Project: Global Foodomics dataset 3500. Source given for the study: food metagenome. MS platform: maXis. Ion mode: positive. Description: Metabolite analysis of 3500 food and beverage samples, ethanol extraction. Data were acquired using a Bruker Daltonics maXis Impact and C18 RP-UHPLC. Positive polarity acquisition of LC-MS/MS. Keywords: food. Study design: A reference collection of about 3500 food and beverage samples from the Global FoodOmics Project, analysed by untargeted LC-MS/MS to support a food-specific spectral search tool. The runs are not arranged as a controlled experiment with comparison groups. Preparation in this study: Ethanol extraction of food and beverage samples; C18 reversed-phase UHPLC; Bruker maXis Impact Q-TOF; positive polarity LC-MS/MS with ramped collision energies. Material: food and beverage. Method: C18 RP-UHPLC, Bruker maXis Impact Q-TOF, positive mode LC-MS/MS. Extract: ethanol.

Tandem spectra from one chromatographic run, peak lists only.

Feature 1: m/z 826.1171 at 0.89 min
**over 10%** 188.069	205.096	622.030	623.033
**up to 10%** 146.059	189.073	203.051	644.011

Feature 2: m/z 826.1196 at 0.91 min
**over 10%** 188.070	205.096	622.029	623.029
**up to 10%** 146.059	189.076	203.052	623.098	624.032	644.006

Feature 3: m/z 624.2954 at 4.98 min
**over 10%** 540.006	622.029
**up to 10%** 393.969	455.986	475.994	477.990	558.020

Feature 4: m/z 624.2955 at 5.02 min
**over 10%** 540.006	622.029
**up to 10%** 455.988	475.994	477.989	558.016

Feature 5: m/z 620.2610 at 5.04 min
**over 10%** 351.962	393.973	413.976	415.971	455.989	475.995	477.989	540.005	558.017
**up to 10%** 125.991	177.033	287.947	289.941	291.939	331.953	353.958	457.985	541.010

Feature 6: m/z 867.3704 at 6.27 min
**over 10%** 437.191	453.168	454.174
**up to 10%** 438.201	455.169

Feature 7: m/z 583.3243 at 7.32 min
**over 10%** 98.985	155.011	184.073	341.304
**up to 10%** 85.102	95.087	123.118	185.082	267.268	317.063	342.311	421.272

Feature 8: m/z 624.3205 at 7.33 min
**over 10%** 622.029
**up to 10%** 184.073	265.008	283.020	341.305	393.967	443.255	455.986	461.264	477.990	540.007	558.015	624.323

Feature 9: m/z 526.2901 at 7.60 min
**over 10%** 167.980	184.073	341.301	465.236	466.239	524.375	526.287
**up to 10%** 104.109	185.989	483.245	506.357

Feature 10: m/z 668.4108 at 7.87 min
**over 10%** 137.058	477.358	478.363
**up to 10%** 109.066	175.075	180.106	184.070	211.095	341.304	479.361

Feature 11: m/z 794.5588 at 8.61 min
**over 10%** 184.073	495.405	496.409	617.511
**up to 10%** 109.101	124.998	185.073	277.214	341.304	375.227	535.426	536.439	606.551	618.516	635.526	636.429	636.539	735.529

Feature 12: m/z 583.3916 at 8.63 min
**over 10%** 583.396

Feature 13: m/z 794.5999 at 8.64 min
**over 10%** 184.072	495.405	794.598
**up to 10%** 125.000	185.075	277.216	341.300	496.410	617.516	635.544	636.542	736.531

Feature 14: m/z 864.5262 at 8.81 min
**over 10%** 184.074	341.306	630.411
**up to 10%** 146.979	207.996	351.231	439.340	631.421	862.544

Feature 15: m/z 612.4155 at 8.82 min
**over 10%** 612.416
**up to 10%** 566.259

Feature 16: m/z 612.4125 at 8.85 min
**over 10%** 612.414
**up to 10%** 301.211

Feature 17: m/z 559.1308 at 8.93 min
**over 10%** 559.132
**up to 10%** 517.330

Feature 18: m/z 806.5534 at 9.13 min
**over 10%** 184.073	750.572
**up to 10%** 124.999	146.982	185.074	222.089	341.308	495.404	503.365	617.514	618.515	625.516	626.578	627.589	658.441	749.524	751.571	806.556

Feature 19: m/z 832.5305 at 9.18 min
**over 10%** 146.981	184.073	341.305	639.499	652.599	653.601	776.590	777.596
**up to 10%** 125.002	185.075	299.198	342.309	395.315	463.378	640.493	657.508	778.596	830.560

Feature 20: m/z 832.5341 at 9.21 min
**over 10%** 146.983	184.073	341.305	652.603	653.598	776.594	777.601
**up to 10%** 86.097	151.108	299.203	342.305	639.498	640.504	654.612	766.575	767.579	830.562	832.543

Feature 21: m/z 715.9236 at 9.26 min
**over 10%** 126.055	138.055	144.065	168.064	184.073	186.076	204.086	252.269	264.269	265.273	282.279	502.502	520.513	521.510
**up to 10%** 96.044	205.093	490.496	503.505

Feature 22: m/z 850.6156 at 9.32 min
**over 10%** 184.074	850.622
**up to 10%** 185.076	201.115	307.300	661.614

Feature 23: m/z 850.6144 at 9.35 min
**over 10%** 184.074	850.623
**up to 10%** 86.097	185.081

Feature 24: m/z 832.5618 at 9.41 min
**over 10%** 146.982	184.073	341.305	652.601	653.598	766.573	776.592	777.601
**up to 10%** 185.076	654.589	707.502	708.511	778.592

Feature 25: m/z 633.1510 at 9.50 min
**over 10%** 633.150
**up to 10%** 224.066	225.041	299.060	301.062	329.246	355.065	356.072	357.070

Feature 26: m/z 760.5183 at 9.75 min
**over 10%** 184.074	335.264	341.308	585.488
**up to 10%** 86.098	146.983	185.075	342.310	586.494	707.503	740.524	757.525	758.016

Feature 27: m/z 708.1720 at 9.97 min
**over 10%** 705.529	706.540	708.170
**up to 10%** 184.075

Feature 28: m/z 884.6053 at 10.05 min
**over 10%** 884.607
**up to 10%** 184.074	283.020	283.996

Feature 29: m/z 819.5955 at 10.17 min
**over 10%** 184.074	185.077
**up to 10%** 124.999	186.079	341.301	593.419	637.474	681.506	707.488	732.452	734.437	759.532	761.468	763.482	779.482	816.056	816.565	819.600

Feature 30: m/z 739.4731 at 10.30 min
**over 10%** 184.074	583.389	597.491	598.489
**up to 10%** 601.519	602.529	681.491	736.521	737.502

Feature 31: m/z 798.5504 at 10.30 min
**over 10%** 184.073	185.074
**up to 10%** 124.998	164.010	246.086	341.310	613.473	639.494	650.394	657.507	658.525	737.484	795.548	796.535	796.612

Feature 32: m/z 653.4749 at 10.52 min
**over 10%** 317.210	653.478
**up to 10%** 158.962	184.888	373.237

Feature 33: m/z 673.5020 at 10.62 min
**over 10%** 184.072	585.412	586.416	587.419	655.489	656.506	670.470	673.498
**up to 10%** 139.035	230.036	335.220	391.250	420.282	433.299	533.383	534.384	558.423	671.478

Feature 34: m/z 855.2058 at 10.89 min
**over 10%** 855.207
**up to 10%** 216.922	226.948	285.004	299.065	300.068	355.077	356.066	357.071	360.029	361.023	373.092	851.712	852.714

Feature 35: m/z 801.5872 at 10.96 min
**over 10%** 801.586
**up to 10%** 184.071	335.220	467.376	489.364	545.348	546.353	629.484	798.560	799.575

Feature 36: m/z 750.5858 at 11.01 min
**over 10%** 750.585

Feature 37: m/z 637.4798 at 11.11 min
**over 10%** 637.481
**up to 10%** 635.138

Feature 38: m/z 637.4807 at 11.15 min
**over 10%** 637.480
**up to 10%** 226.950

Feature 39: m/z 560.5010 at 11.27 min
**over 10%** 560.504
**up to 10%** 90.977

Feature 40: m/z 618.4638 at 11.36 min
**over 10%** 393.966	477.991	540.006	558.018	560.501	561.503	615.580

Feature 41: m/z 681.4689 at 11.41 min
**over 10%** 613.481	614.484	615.481
**up to 10%** 90.977	679.460

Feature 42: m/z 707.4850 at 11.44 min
**over 10%** 639.496	640.501	641.501
**up to 10%** 90.976

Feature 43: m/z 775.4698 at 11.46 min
**over 10%** 639.497	640.501	641.506
**up to 10%** 158.965	184.074

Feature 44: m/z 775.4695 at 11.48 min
**over 10%** 639.496	640.500	641.505
**up to 10%** 184.069	639.412	773.600

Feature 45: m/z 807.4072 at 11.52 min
**over 10%** 639.496	640.501	641.494
**up to 10%** 317.210	337.273

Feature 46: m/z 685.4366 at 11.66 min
**over 10%** 685.437
**up to 10%** 683.441

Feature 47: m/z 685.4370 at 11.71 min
**over 10%** 685.437

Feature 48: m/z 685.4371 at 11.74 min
**over 10%** 685.437

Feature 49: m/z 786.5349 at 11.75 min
**over 10%** 123.092	124.087	125.085	551.326	607.388
**up to 10%** 184.072	495.262	783.188	783.530	783.587	784.207

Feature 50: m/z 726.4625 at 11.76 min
**over 10%** 685.437	686.440	687.443

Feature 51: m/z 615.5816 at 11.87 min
**over 10%** 615.497	615.580

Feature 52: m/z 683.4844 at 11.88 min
**over 10%** 615.497	616.497
**up to 10%** 325.222	617.499

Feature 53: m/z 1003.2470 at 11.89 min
**over 10%** 1003.244
**up to 10%** 355.069	356.070	359.032	877.739	878.733

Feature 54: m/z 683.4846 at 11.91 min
**over 10%** 615.497	616.500
**up to 10%** 90.977	617.500

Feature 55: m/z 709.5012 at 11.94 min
**over 10%** 641.514	642.516	643.523
**up to 10%** 327.226	706.134	706.466

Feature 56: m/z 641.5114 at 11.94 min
**over 10%** 641.513
**up to 10%** 283.263

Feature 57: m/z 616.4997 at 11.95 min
**over 10%** 615.496	615.580	616.500	616.582

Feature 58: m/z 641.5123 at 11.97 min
**over 10%** 641.512
**up to 10%** 311.298

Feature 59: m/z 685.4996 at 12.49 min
**over 10%** 617.514	618.516	619.514
**up to 10%** 90.977

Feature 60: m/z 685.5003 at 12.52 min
**over 10%** 617.513	618.516	619.518
**up to 10%** 90.979	620.536	683.439

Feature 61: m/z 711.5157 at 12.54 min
**over 10%** 643.527	644.530	645.535
**up to 10%** 646.535

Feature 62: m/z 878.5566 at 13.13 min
**over 10%** 206.018	220.036	260.027	278.038	279.268	296.051	575.503	576.505	609.519	626.590	703.476	750.578	808.491	809.493	809.651	810.652	878.553
**up to 10%** 704.474
